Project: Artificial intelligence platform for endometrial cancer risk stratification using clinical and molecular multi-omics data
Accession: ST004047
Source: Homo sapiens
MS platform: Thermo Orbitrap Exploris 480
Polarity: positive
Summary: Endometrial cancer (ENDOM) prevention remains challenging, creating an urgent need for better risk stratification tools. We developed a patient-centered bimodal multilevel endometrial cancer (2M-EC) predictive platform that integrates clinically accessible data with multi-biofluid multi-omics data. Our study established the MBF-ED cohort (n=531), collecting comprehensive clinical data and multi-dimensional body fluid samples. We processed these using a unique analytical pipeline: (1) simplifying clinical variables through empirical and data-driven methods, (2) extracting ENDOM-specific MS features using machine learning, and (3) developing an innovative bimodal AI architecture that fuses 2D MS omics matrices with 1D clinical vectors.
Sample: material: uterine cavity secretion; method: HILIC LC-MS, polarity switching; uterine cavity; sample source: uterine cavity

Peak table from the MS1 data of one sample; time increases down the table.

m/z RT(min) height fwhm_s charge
83.060 1.31 5.2e6 55 -
97.040 1.31 4.9e6 24 -
854.568 1.31 4.2e6 14 1
246.152 1.31 2.9e6 17 -
663.935 1.31 2.4e6 15 -
87.044 1.31 1.7e6 25 -
177.066 1.31 1.3e6 21 -
672.927 1.31 1.2e6 14 -
416.285 1.31 1.2e6 25 -
280.212 1.31 1.2e6 19 -
231.134 1.31 1.1e6 14 -
667.464 1.31 8.3e5 7 -
711.504 1.31 7.9e5 6 -
880.580 1.31 6.3e5 11 -
756.553 1.31 5.2e5 6 -
275.049 1.32 3.1e6 21 -
362.151 1.32 2.7e6 17 1
218.092 1.32 1.4e6 41 -
122.081 1.32 7.1e5 36 -
420.278 1.32 6.2e5 9 -
583.254 1.33 8.9e5 12 -
686.448 1.33 8.4e5 20 -
277.216 1.33 7.0e5 9 -
747.531 1.34 7.0e5 10 -
559.057 1.35 9.3e5 9 3
183.076 1.35 8.7e5 6 -
299.139 1.35 5.3e5 5 -
671.925 1.37 3.4e6 12 -
315.134 1.37 2.2e6 92 -
73.496 1.37 1.9e6 14 -
664.437 1.37 1.5e6 12 -
279.232 1.37 1.4e6 33 -
698.993 1.37 1.1e6 19 -
318.279 1.37 8.5e5 8 -
390.259 1.37 7.4e5 5 -
250.094 1.38 4.4e6 20 -
547.218 1.38 4.2e6 25 1
136.062 1.38 4.0e6 15 -
535.037 1.38 3.7e6 7 3
794.040 1.38 3.4e6 11 1
860.614 1.38 1.4e6 14 1
490.459 1.38 1.3e6 4 -
73.552 1.38 1.3e6 13 -
529.696 1.38 1.2e6 5 -
286.311 1.38 1.1e6 9 -
372.244 1.38 6.2e5 7 -
73.607 1.38 5.5e5 8 -
161.092 1.39 1.6e6 12 -
84.044 1.39 1.3e6 23 -
830.069 1.39 1.2e6 10 -
338.253 1.39 6.3e5 19 -
510.400 1.39 6.0e5 7 -
516.301 1.39 5.6e5 5 -
652.947 1.40 3.1e6 17 -
812.556 1.40 8.7e5 9 -
661.999 1.40 5.6e5 3 -
672.427 1.41 2.2e6 12 -
707.959 1.41 1.0e6 30 -
228.269 1.41 9.7e5 8 -
844.620 1.41 7.1e5 10 -
804.003 1.41 6.9e5 5 -
504.310 1.41 5.1e5 8 -
774.542 1.42 2.3e6 12 -
122.071 1.42 1.1e6 37 -
814.571 1.42 1.1e6 23 -
530.191 1.42 8.9e5 12 -
688.975 1.42 6.3e5 14 -
415.253 1.43 5.0e6 33 1
793.539 1.43 4.6e6 10 1
858.599 1.43 2.7e6 16 1
144.065 1.43 2.5e6 11 -
280.264 1.43 1.3e6 15 -
259.115 1.43 1.2e6 22 -
619.490 1.43 1.1e6 17 -
534.348 1.43 1.1e6 18 -
525.288 1.43 1.1e6 25 -
973.607 1.43 8.0e5 11 -
349.183 1.43 7.0e5 7 -
466.373 1.43 6.3e5 5 -
630.505 1.43 5.2e5 6 -
110.071 1.44 5.7e6 55 -
409.183 1.44 3.3e6 17 1
82.053 1.44 3.2e6 53 -
437.235 1.44 2.7e6 10 -
460.311 1.44 1.9e6 9 1
300.290 1.44 1.8e6 15 -
569.200 1.44 9.4e5 21 -
548.363 1.44 9.3e5 9 -
781.508 1.44 8.2e5 7 -
183.113 1.44 7.3e5 13 -
114.066 1.44 6.6e5 17 -
623.400 1.44 5.0e5 9 -
577.371 1.45 3.2e6 14 -
146.060 1.45 2.3e6 72 -
541.262 1.45 2.2e6 26 1
797.500 1.45 2.1e6 13 -
775.546 1.45 1.4e6 11 -
789.559 1.45 1.1e6 13 -
840.587 1.45 9.8e5 12 -
796.524 1.45 9.2e5 10 -
305.157 1.45 7.8e5 6 -
517.350 1.45 7.6e5 13 -
711.454 1.45 7.6e5 15 -
561.374 1.45 7.5e5 11 -
825.537 1.45 6.0e5 10 -
1017.633 1.45 5.7e5 5 -
490.322 1.45 5.4e5 11 -
621.397 1.46 3.8e6 13 -
665.423 1.46 3.3e6 13 -
856.583 1.46 3.2e6 15 1
385.292 1.46 2.1e6 15 -
341.266 1.46 1.4e6 22 -
822.638 1.46 1.4e6 13 1
438.342 1.46 1.1e6 9 -
694.440 1.46 9.7e5 24 -
443.298 1.46 9.4e5 8 -
617.472 1.46 7.7e5 17 -
430.321 1.46 7.4e5 16 -
780.591 1.46 7.1e5 22 -
635.464 1.46 4.7e5 9 -
457.349 1.48 8.1e5 13 -
633.451 1.48 6.4e5 14 -
862.629 1.48 6.2e5 14 -
804.529 1.49 1.3e6 6 1
842.531 1.49 1.2e6 9 -
852.551 1.49 6.2e5 11 -
533.345 1.50 2.9e6 13 -
788.556 1.50 2.4e6 9 -
489.318 1.50 2.1e6 13 -
674.960 1.50 1.8e6 18 -
186.222 1.50 1.6e6 5 -
578.374 1.50 1.5e6 10 -
752.556 1.50 1.5e6 20 -
445.292 1.50 1.4e6 15 -
85.175 1.50 9.7e5 12 -
401.266 1.50 7.8e5 23 -
1085.758 1.50 5.6e5 9 -
894.600 1.50 5.3e5 9 -
333.251 1.51 1.0e6 15 -
755.481 1.51 7.2e5 12 -
262.238 1.51 7.0e5 20 -
871.544 1.51 6.5e5 9 -
413.324 1.51 6.4e5 13 -
868.525 1.51 5.8e5 7 -
750.543 1.52 3.5e6 14 1
74.060 1.52 2.0e6 14 -
872.554 1.52 2.0e6 12 1
693.452 1.52 7.3e5 6 -
92.510 1.52 6.8e5 15 -
609.523 1.52 5.2e5 3 -
1068.760 1.52 4.9e5 8 -
316.137 1.52 4.8e5 34 -
719.502 1.53 4.6e6 22 -
254.248 1.53 1.6e6 18 -
92.734 1.53 1.1e6 13 -
753.561 1.53 6.6e5 17 -
92.845 1.53 6.1e5 13 -
480.426 1.53 5.1e5 9 -
120.065 1.53 4.9e5 6 -
596.382 1.54 1.3e6 14 -
870.540 1.54 9.5e5 11 -
852.083 1.54 5.5e5 10 -
482.265 1.54 5.2e5 6 -
684.978 1.55 2.2e6 24 -
720.004 1.56 3.6e6 22 -
764.559 1.56 1.2e6 10 1
75.998 1.56 7.0e5 24 -
610.132 1.56 6.9e5 17 -
361.274 1.56 6.0e5 9 -
473.325 1.56 4.9e5 14 -
591.359 1.56 4.8e5 6 -
609.136 1.56 4.7e5 12 -
497.236 1.57 5.3e6 13 1
846.539 1.57 4.3e6 14 1
748.527 1.57 3.9e6 11 1
815.550 1.57 3.1e6 11 2
89.843 1.57 2.5e6 16 -
90.067 1.57 2.2e6 17 -
481.262 1.57 2.0e6 11 -
585.288 1.57 1.8e6 14 -
849.559 1.57 1.7e6 13 1
504.337 1.57 1.5e6 15 -
693.938 1.57 1.5e6 21 1
407.168 1.57 1.3e6 14 -
242.284 1.57 1.3e6 9 -
88.290 1.57 1.1e6 13 -
851.580 1.57 1.0e6 10 -
460.283 1.57 1.0e6 9 -
75.942 1.57 9.9e5 21 -
886.557 1.57 9.3e5 16 -
605.400 1.57 8.8e5 13 -
649.426 1.57 8.0e5 10 -
88.401 1.57 5.9e5 11 -
129.066 1.57 5.8e5 11 -
647.235 1.57 4.9e5 5 -
391.194 1.57 4.7e5 9 -
332.331 1.58 1.9e6 4 -
89.955 1.58 1.2e6 14 -
90.179 1.58 1.2e6 15 -
586.908 1.58 6.0e5 9 -
